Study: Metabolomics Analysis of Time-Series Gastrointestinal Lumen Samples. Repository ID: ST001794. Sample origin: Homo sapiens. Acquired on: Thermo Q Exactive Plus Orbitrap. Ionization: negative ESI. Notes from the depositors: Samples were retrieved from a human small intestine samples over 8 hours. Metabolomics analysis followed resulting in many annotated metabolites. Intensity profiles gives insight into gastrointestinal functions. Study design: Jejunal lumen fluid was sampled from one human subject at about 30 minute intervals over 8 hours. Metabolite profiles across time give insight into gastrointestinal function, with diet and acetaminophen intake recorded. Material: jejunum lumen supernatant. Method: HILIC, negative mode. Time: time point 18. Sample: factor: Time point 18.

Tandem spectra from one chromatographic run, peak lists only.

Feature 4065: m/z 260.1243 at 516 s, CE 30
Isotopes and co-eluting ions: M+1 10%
big peaks (above 33% of base peak): 230.113; 260.124; 74.023; 198.124 | mid-size peaks (8-33%): 186.124; 141.102; 129.102; 155.082; 104.034; 188.811

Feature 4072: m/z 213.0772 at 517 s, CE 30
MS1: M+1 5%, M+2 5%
big peaks (above 33% of base peak): 213.077 | mid-size peaks (8-33%): 64.969; 149.116 | small peaks (below 8%): 145.060; 63.961; 84.044; 147.100; 197.990; 177.901; 60.912

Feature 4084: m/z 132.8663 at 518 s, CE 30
big peaks (above 33% of base peak): 132.866 | small peaks (below 8%): 51.817; 55.135; 53.325; 116.663; 54.229

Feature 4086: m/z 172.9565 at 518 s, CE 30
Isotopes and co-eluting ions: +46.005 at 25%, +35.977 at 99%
big peaks (above 33% of base peak): 154.946 | mid-size peaks (8-33%): 172.956

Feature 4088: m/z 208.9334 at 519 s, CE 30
big peaks (above 33% of base peak): 203.769; 204.005; 165.948; 89.065

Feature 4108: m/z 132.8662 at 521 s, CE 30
big peaks (above 33% of base peak): 132.866 | small peaks (below 8%): 117.955; 114.731; 91.526; 63.515; 51.240

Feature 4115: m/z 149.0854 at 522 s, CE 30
big peaks (above 33% of base peak): 149.086; 131.075; 144.041; 130.068; 130.931

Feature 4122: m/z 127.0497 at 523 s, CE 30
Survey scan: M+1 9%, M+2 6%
big peaks (above 33% of base peak): 127.049

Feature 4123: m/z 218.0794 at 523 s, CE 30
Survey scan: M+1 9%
big peaks (above 33% of base peak): 150.092 | mid-size peaks (8-33%): 131.075

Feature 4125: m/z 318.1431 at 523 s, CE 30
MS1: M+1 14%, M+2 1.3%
big peaks (above 33% of base peak): 145.060; 150.092 | mid-size peaks (8-33%): 318.144; 127.050 | small peaks (below 8%): 131.075

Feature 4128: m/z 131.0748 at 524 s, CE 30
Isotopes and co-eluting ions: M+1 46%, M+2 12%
big peaks (above 33% of base peak): 131.075 | mid-size peaks (8-33%): 112.058; 125.651; 88.069; 71.875; 89.741

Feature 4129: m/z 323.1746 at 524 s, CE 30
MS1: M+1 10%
big peaks (above 33% of base peak): 150.092 | mid-size peaks (8-33%): 323.175 | small peaks (below 8%): 131.075

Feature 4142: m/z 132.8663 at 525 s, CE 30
big peaks (above 33% of base peak): 132.866 | small peaks (below 8%): 79.460; 65.317; 101.396; 67.174; 75.183; 53.800

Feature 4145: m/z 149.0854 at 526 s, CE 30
big peaks (above 33% of base peak): 149.086; 130.068 | mid-size peaks (8-33%): 131.075; 104.987; 141.063

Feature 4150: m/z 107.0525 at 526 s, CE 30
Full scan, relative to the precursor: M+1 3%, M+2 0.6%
big peaks (above 33% of base peak): 75.029; 73.014 | mid-size peaks (8-33%): 107.053

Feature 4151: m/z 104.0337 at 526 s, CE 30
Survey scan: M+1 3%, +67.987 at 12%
big peaks (above 33% of base peak): 74.023; 72.008 | mid-size peaks (8-33%): 104.034

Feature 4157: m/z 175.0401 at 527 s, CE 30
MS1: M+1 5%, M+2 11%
big peaks (above 33% of base peak): 107.052 | mid-size peaks (8-33%): 146.960; 75.029 | small peaks (below 8%): 73.014; 132.065

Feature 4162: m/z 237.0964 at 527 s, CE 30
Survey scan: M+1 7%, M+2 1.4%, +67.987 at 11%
big peaks (above 33% of base peak): 107.053 | mid-size peaks (8-33%): 237.096 | small peaks (below 8%): 75.029; 73.014

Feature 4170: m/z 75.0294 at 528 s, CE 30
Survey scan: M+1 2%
big peaks (above 33% of base peak): 75.029 | mid-size peaks (8-33%): 75.007

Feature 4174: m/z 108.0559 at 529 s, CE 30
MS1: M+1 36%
big peaks (above 33% of base peak): 76.033; 108.056 | mid-size peaks (8-33%): 75.029; 74.017; 104.028

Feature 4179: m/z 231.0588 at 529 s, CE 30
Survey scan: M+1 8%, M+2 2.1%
big peaks (above 33% of base peak): 104.034 | small peaks (below 8%): 231.059; 74.023; 72.008

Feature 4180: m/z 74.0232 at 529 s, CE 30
big peaks (above 33% of base peak): 74.023 | small peaks (below 8%): 65.127; 63.629; 60.338

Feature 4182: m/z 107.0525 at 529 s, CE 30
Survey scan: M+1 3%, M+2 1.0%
big peaks (above 33% of base peak): 75.029; 73.014; 107.053

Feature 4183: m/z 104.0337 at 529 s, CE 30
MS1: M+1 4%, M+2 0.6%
big peaks (above 33% of base peak): 74.023; 72.008 | mid-size peaks (8-33%): 104.034

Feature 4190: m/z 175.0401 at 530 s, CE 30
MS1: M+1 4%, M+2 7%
big peaks (above 33% of base peak): 107.053 | mid-size peaks (8-33%): 146.959 | small peaks (below 8%): 75.029; 73.014; 132.065

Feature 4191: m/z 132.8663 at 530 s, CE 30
big peaks (above 33% of base peak): 132.866 | small peaks (below 8%): 79.571; 52.278; 114.528; 74.359; 117.796; 51.552

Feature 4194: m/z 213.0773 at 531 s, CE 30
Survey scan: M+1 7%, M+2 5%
big peaks (above 33% of base peak): 213.077 | mid-size peaks (8-33%): 64.969; 149.115 | small peaks (below 8%): 145.061; 63.961; 147.100; 140.999; 197.991; 142.004; 161.027

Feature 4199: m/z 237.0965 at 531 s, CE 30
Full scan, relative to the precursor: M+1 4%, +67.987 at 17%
big peaks (above 33% of base peak): 107.053 | small peaks (below 8%): 237.097; 191.006; 134.046

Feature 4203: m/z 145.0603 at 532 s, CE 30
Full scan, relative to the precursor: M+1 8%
big peaks (above 33% of base peak): 65.087

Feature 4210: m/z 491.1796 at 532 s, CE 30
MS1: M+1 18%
big peaks (above 33% of base peak): 149.063 | mid-size peaks (8-33%): 105.073; 131.052 | small peaks (below 8%): 130.047

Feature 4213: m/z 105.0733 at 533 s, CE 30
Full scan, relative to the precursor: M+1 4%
big peaks (above 33% of base peak): 105.073 | small peaks (below 8%): 96.056; 62.818; 52.909; 72.718; 81.328

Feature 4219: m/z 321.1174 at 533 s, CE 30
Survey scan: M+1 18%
big peaks (above 33% of base peak): 149.063 | mid-size peaks (8-33%): 171.045; 105.073 | small peaks (below 8%): 131.053; 321.118; 197.115; 130.046

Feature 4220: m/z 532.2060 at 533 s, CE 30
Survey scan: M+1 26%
big peaks (above 33% of base peak): 149.063 | mid-size peaks (8-33%): 105.073; 131.052 | small peaks (below 8%): 130.046

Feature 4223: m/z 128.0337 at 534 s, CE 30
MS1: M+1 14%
big peaks (above 33% of base peak): 128.034 | small peaks (below 8%): 54.398; 100.156; 71.179; 99.348; 106.964

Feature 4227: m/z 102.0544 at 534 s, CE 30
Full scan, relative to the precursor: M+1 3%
big peaks (above 33% of base peak): 102.054 | mid-size peaks (8-33%): 63.220

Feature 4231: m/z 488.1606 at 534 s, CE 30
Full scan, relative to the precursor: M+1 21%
big peaks (above 33% of base peak): 146.044 | mid-size peaks (8-33%): 128.034; 102.055

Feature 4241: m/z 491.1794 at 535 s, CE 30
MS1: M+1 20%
big peaks (above 33% of base peak): 149.063 | mid-size peaks (8-33%): 105.073 | small peaks (below 8%): 131.053; 130.046

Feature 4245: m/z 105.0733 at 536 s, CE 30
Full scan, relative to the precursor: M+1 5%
big peaks (above 33% of base peak): 105.073 | mid-size peaks (8-33%): 72.991; 75.007

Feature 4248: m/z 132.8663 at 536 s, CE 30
big peaks (above 33% of base peak): 132.866 | small peaks (below 8%): 115.002; 131.072; 57.913

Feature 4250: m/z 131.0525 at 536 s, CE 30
big peaks (above 33% of base peak): 131.053; 114.018 | mid-size peaks (8-33%): 113.034; 70.029

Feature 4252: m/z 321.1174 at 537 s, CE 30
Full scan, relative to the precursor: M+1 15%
big peaks (above 33% of base peak): 149.063 | mid-size peaks (8-33%): 171.045 | small peaks (below 8%): 201.247; 131.052; 105.073; 309.371

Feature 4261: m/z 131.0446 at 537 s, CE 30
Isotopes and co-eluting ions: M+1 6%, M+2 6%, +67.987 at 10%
big peaks (above 33% of base peak): 114.018; 70.028 | mid-size peaks (8-33%): 114.937

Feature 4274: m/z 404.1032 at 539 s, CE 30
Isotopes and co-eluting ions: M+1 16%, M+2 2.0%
big peaks (above 33% of base peak): 61.987

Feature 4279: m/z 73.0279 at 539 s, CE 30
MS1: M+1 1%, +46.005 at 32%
big peaks (above 33% of base peak): 66.838; 53.459; 64.883

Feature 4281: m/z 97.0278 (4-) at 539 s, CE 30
big peaks (above 33% of base peak): 97.028; 69.033 | mid-size peaks (8-33%): 197.830 | small peaks (below 8%): 74.133; 144.608; 159.306; 304.762; 69.446; 117.530; 94.136

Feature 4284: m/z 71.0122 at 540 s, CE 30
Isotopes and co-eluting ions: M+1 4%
big peaks (above 33% of base peak): 71.012 | mid-size peaks (8-33%): 70.025

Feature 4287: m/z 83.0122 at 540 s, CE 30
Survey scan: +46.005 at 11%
big peaks (above 33% of base peak): 55.017; 83.012

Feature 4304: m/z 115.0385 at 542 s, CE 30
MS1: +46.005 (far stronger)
big peaks (above 33% of base peak): 59.012; 71.012; 59.071; 99.999

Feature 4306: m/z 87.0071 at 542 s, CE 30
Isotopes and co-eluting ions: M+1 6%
big peaks (above 33% of base peak): 87.007 | mid-size peaks (8-33%): 57.961; 52.827

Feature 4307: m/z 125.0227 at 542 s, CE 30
big peaks (above 33% of base peak): 125.023; 97.028; 69.033 | mid-size peaks (8-33%): 83.962

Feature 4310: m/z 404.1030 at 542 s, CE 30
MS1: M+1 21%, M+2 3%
big peaks (above 33% of base peak): 61.987

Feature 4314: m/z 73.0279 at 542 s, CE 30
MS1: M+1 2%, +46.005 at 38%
big peaks (above 33% of base peak): 59.054; 58.728

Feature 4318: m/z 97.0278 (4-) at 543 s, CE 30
big peaks (above 33% of base peak): 69.033; 97.028 | small peaks (below 8%): 200.088; 78.958; 101.880; 304.224; 168.168; 331.977; 295.637; 149.005

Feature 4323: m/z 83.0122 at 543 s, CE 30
big peaks (above 33% of base peak): 55.017; 83.012 | mid-size peaks (8-33%): 62.082; 59.205

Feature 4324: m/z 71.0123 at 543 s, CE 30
big peaks (above 33% of base peak): 71.012 | small peaks (below 8%): 53.489

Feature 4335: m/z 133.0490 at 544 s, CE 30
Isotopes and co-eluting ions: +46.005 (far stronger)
big peaks (above 33% of base peak): 115.919; 73.028; 56.732; 114.628; 130.310; 70.727; 86.396; 80.817; 51.296; 54.734

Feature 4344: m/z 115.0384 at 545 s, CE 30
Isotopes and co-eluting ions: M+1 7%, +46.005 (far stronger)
big peaks (above 33% of base peak): 59.012; 71.012; 97.028; 69.033; 61.076

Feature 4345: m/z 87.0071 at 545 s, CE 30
big peaks (above 33% of base peak): 87.007 | mid-size peaks (8-33%): 56.526; 78.002; 65.142

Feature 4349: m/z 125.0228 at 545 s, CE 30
big peaks (above 33% of base peak): 125.023; 97.028; 69.033 | mid-size peaks (8-33%): 115.127

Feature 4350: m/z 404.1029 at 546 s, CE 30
big peaks (above 33% of base peak): 61.987
